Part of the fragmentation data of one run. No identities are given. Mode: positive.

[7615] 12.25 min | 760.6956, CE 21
86.0036 5
149.0449 8
158.9644 11
184.0733 100
221.0852 8
239.0954 7
281.0510 6
283.0492 8
299.0626 16
300.0639 5
301.0588 6
359.0291 9
360.0296 6
361.0247 7
417.0345 9
431.0832 7
505.1038 5
760.6872 37

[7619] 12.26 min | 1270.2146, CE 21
142.9409 18
163.8435 19
279.9372 21
295.9833 21
365.4455 19
369.3520 75
370.3558 100
371.3581 76
372.3622 26
438.2002 19
457.8525 17
969.3683 21

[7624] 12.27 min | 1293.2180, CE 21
369.3516 100
370.3544 4
668.6337 16

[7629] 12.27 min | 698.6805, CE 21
74.0965 100
102.1276 51
175.8640 32
200.8721 31
221.0845 63
239.0950 45
295.1033 51
369.1227 57
423.1190 27

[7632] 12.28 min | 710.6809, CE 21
194.9781 16
352.8426 19
377.2773 21
518.3024 19
710.6815 100

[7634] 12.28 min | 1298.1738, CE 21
305.2449 7
647.5727 6
673.5888 100
674.5923 9
1298.1735 11

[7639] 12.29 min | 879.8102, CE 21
95.0855 3
109.1012 2
135.1166 2
265.2527 2
266.2561 2
577.5169 6
578.5216 28
579.5253 44
580.5283 32
604.5381 10
605.5409 20
606.5443 17
607.5559 2
879.8125 100

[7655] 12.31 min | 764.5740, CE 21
102.1277 100
764.5740 33

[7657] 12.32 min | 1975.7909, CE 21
305.2450 10
673.5890 100
674.5925 53
1324.1895 13
1325.1930 26

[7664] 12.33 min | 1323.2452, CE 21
305.2451 7
369.3515 5
370.3549 6
673.5887 100

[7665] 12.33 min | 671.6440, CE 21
108.8501 13
121.9098 13
156.0774 14
353.1838 13
369.3517 21
370.3547 85
371.3584 100
372.3612 48
425.8626 13

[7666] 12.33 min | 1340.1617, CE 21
689.5627 100
690.5646 12

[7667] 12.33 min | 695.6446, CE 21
91.0720 26
102.1276 100
142.1872 28
223.0464 25
307.7093 29
317.2262 27
345.8452 31
473.3027 38
580.8482 29

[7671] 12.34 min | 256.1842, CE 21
88.0757 1
125.1072 1
194.0091 6
256.1840 100

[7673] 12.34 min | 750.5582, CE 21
88.1120 100
750.5576 56

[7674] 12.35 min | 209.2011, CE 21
149.0232 6
167.0339 1
209.2010 100

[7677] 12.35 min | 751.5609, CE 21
88.1120 100
89.1154 9
751.5611 61

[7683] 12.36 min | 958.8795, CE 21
100.1119 1
102.1278 2
184.0737 1
270.7718 1
390.7123 1
459.6591 1
624.7574 1
958.8800 100

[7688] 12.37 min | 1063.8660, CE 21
301.1412 5
413.2660 100

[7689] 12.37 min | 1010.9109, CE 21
184.0732 6
358.9034 4
618.2051 5
646.0030 5
927.7385 5
1010.9117 100

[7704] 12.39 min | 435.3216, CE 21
100.9201 27
147.9314 31
209.8200 28
214.2728 30
235.0929 27
435.3257 100

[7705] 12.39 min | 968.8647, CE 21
158.9639 2
232.8470 2
488.7547 2
968.8640 100

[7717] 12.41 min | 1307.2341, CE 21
241.2023 32
261.1161 29
369.3521 100
394.1842 30
478.6643 31
624.7543 44
781.8156 31
803.6671 31
844.0104 32
880.5281 32
1262.2981 37

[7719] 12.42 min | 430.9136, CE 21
60.0809 8
64.9774 9
158.9640 100
430.9149 21

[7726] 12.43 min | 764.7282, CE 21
88.1121 10
102.1277 100

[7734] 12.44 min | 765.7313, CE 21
88.1120 12
102.1276 100
103.1309 15

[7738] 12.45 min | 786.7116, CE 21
107.9671 12
184.0631 17
184.0730 100
252.8985 9
256.3103 10
381.0846 11
572.4101 9
599.2586 10
786.7056 17

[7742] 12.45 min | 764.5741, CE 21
88.1120 10
102.1276 100
764.5738 33

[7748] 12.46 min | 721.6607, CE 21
176.0134 22
181.0353 21
232.0030 21
253.1515 20
324.0672 21
438.7286 23
551.3281 94
574.3470 23
606.5563 22
607.3914 63
663.4528 100

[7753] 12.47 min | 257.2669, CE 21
74.9037 1
75.0606 1
79.0822 1
98.0970 1
127.9508 1
195.0125 3
196.0056 1
257.2669 100

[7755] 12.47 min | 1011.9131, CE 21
113.6539 84
115.3136 89
115.4212 100
143.0347 85
163.9459 98
267.6873 82
418.0873 81
491.6409 79

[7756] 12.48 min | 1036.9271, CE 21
191.2419 10
196.9611 11
225.2465 11
348.0273 11
400.8547 11
661.7303 11
920.1606 12
1036.9270 100

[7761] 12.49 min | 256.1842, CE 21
88.0757 1
125.1073 1
194.0094 5
256.1841 100

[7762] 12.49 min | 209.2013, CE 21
149.0233 4
167.0340 1
209.2010 100

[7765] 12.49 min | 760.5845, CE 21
80.9479 6
86.0962 6
87.9559 5
102.1283 7
149.0449 11
184.0733 100
221.0843 5
281.0516 14
299.0624 17
301.0593 11
327.9095 6
341.0187 7
355.0682 5
357.0686 8
417.0343 8
429.0869 6
505.1060 6
760.5854 80

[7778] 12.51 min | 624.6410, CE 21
80.9480 5
88.1121 100
221.0840 6
239.0943 5
295.1024 6
299.3070 7
310.3092 4
403.4476 5
537.5320 7
548.9005 5
552.9368 5
565.5646 15
624.6337 48

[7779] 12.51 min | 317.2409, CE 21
99.9801 12
102.1277 100
115.9466 12
144.1890 11
166.1508 12
184.0134 11
291.0680 12

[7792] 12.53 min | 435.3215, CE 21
82.1029 39
116.0630 42
192.1969 34
202.0654 74
398.1036 49
435.3268 100

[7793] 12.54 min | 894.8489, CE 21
131.1425 1
274.0845 1
356.8914 1
441.5339 1
624.2731 1
894.8481 100

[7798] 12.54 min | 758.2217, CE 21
149.0448 7
184.0734 9
221.0842 9
225.0429 6
239.0953 5
281.0508 12
299.0615 28
329.2137 3
341.0182 7
344.9771 4
355.0706 12
359.0280 13
379.8228 3
415.0363 11
429.0886 8
503.1082 13
588.2913 3
758.2213 100

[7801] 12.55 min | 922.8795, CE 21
159.9638 2
258.1147 2
284.2291 2
522.0471 2
922.8799 100

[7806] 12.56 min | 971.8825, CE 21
194.8185 4
377.6662 4
552.1625 3
965.3015 4
971.8855 100

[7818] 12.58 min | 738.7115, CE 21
143.1441 83
176.9607 90
186.1101 91
346.7592 95
392.8298 100
619.5792 100

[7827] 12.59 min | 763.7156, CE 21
102.1276 100
763.7136 6

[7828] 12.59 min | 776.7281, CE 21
83.9529 39
96.9219 42
102.1276 42
161.0589 35
544.5911 37
699.1184 37
776.7305 100

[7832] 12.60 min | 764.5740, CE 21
102.1276 100
764.5737 34

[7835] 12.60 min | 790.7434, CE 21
88.1121 100
132.9420 5
184.0739 5
202.0655 7
208.8693 4
216.0370 5
504.2613 4
540.7612 5
605.5505 50
606.5549 6
790.7426 12

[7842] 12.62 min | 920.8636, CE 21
920.8639 100

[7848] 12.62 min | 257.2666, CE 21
82.0828 1
195.0125 1
257.2668 100

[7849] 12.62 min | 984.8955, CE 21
203.8381 7
301.7838 6
638.8282 6
984.9020 100

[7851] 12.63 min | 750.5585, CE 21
88.1120 100
750.5582 56

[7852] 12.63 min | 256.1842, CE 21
125.1073 1
194.0092 5
256.1840 100

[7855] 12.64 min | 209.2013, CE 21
149.0233 4
167.0337 1
209.2011 100

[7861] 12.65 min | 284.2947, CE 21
284.0559 1
284.2947 100

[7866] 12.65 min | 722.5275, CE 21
123.0072 2
370.3542 8
371.3593 3
495.2653 8
551.3278 21
600.0103 2
607.3905 25
663.4526 30
664.4559 4
722.5270 100

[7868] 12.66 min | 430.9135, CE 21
60.0809 11
64.9774 12
158.9640 100
294.9384 4
423.6964 4
430.9126 14

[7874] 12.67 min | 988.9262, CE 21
124.9535 1
139.8322 1
356.8894 1
365.7090 1
493.5848 1
545.9454 1
637.5146 1
645.1514 1
819.7958 2
988.9266 100

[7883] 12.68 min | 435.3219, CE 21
126.0147 30
149.0260 24
361.1136 29
363.1188 28
435.3248 100

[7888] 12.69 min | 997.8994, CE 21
106.7056 84
108.5904 85
117.4270 84
128.5553 77
171.5768 86
187.4029 100
205.8421 98
207.2780 90
284.6727 82

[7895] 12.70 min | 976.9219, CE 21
102.1275 9
116.1068 9
129.9933 4
132.1499 4
212.8639 4
238.8639 4
298.2914 4
350.8954 4
374.8979 4
465.4125 4
503.8386 4
769.7516 4
885.2372 4
944.3379 4
976.9176 100

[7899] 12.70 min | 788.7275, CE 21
184.0731 100
364.9794 13
463.4477 14
509.5508 11
522.9078 14
603.5343 18
628.5620 15
788.7268 62

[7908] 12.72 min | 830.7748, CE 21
102.1277 100
103.8767 9
203.0855 31
259.0011 6
417.8827 7
530.9033 7

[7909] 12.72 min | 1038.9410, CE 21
152.9708 87
186.0578 93
186.0679 100
565.5437 95
624.7505 94

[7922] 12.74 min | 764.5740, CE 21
102.1277 100
764.5739 34

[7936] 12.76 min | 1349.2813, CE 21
147.1167 7
161.1323 5
369.3516 100
369.3804 6
370.3548 37
696.6661 13
697.6668 9

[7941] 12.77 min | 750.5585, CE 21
88.1121 100
750.5584 59

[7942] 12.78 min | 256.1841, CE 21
125.1074 1
194.0092 5
256.1840 100

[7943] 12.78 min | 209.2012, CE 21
149.0232 5
209.2010 100

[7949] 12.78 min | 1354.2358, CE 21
333.2759 10
676.6072 6
701.6201 95
702.6241 100
703.6278 5
1120.1777 4

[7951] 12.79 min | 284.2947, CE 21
284.0561 1
284.2946 100

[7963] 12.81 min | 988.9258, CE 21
222.0223 3
313.0939 3
368.0718 3
410.2842 4
583.8499 4
603.9630 3
988.9255 100

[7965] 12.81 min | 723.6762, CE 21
91.0087 18
232.2242 18
234.0638 18
256.0937 19
367.4373 19
404.6603 18
477.1757 22
485.4062 20
545.8074 21
552.3316 71
552.8434 20
608.3945 72
664.4553 100

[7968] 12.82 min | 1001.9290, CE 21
306.6989 5
344.1176 6
387.7150 5
578.2658 7
601.3286 6
842.9756 7
1001.9261 100

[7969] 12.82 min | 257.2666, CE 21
53.9984 1
195.0133 2
257.2668 100

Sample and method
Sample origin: Homo sapiens; human cytomegalovirus
Mass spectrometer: Thermo Orbitrap Exploris 240
Time: 72 hours post infection
Material: cultured primary fibroblast cells
Treatment: HCMV infection with vehicle (water)
Method: positive mode, reversed phase C18
Strain: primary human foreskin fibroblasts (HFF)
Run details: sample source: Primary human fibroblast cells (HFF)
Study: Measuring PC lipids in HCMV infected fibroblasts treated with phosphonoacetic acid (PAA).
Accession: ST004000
